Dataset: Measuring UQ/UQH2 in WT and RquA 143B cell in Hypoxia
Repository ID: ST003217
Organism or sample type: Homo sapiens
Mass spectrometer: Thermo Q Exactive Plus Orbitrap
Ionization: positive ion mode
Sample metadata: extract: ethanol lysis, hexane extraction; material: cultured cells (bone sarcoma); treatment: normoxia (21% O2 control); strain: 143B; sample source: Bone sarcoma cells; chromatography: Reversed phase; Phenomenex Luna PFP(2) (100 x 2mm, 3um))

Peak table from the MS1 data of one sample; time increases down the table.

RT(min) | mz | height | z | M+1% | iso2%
0.55 | 855.479 | 5.5e4 | - | - | -
0.55 | 850.484 | 2.0e5 | 1 | 58 | -
0.55 | 902.555 | 4.9e4 | - | - | -
0.55 | 684.204 | 4.4e4 | - | - | -
0.56 | 878.497 | 9.7e4 | 1 | 79 | -
0.56 | 881.497 | 3.9e4 | - | - | -
0.56 | 905.599 | 1.2e5 | - | - | -
0.56 | 876.507 | 8.4e4 | 1 | 65 | -
0.56 | 791.557 | 7.4e4 | - | - | -
0.56 | 889.554 | 6.4e4 | - | - | -
0.56 | 843.712 | 5.5e4 | - | - | -
0.56 | 606.550 | 5.3e4 | - | - | -
0.56 | 854.463 | 1.2e5 | - | - | -
0.56 | 864.516 | 6.9e4 | - | - | -
0.57 | 854.487 | 9.4e4 | - | - | -
0.57 | 647.457 | 1.5e5 | 1 | 41 | -
0.57 | 664.451 | 1.3e5 | 1 | 29 | -
0.57 | 630.620 | 9.3e4 | - | - | -
0.57 | 605.545 | 1.2e5 | - | - | -
0.57 | 888.556 | 1.5e5 | - | - | -
0.57 | 851.474 | 7.5e4 | - | - | -
0.57 | 890.516 | 7.3e4 | - | - | -
0.57 | 941.485 | 5.0e4 | - | - | -
0.57 | 843.698 | 4.6e4 | - | - | -
0.57 | 866.661 | 4.2e4 | - | - | -
0.58 | 760.809 | 1.4e5 | 1 | 47 | -
0.58 | 604.535 | 9.8e4 | - | - | -
0.58 | 876.543 | 8.9e4 | - | - | -
0.58 | 880.590 | 6.2e4 | - | - | -
0.58 | 845.534 | 5.9e4 | - | - | -
0.58 | 786.903 | 5.7e4 | - | - | -
0.58 | 803.052 | 6.1e4 | - | - | -
0.58 | 848.492 | 4.7e4 | 1 | 68 | -
0.58 | 789.028 | 9.0e4 | - | - | -
0.58 | 785.082 | 5.8e4 | - | - | -
0.58 | 943.486 | 4.8e4 | 1 | 83 | -
0.58 | 884.499 | 3.9e4 | - | - | -
0.59 | 906.598 | 5.4e4 | - | - | -
0.59 | 791.564 | 1.0e5 | - | - | -
0.59 | 885.552 | 5.6e4 | - | - | -
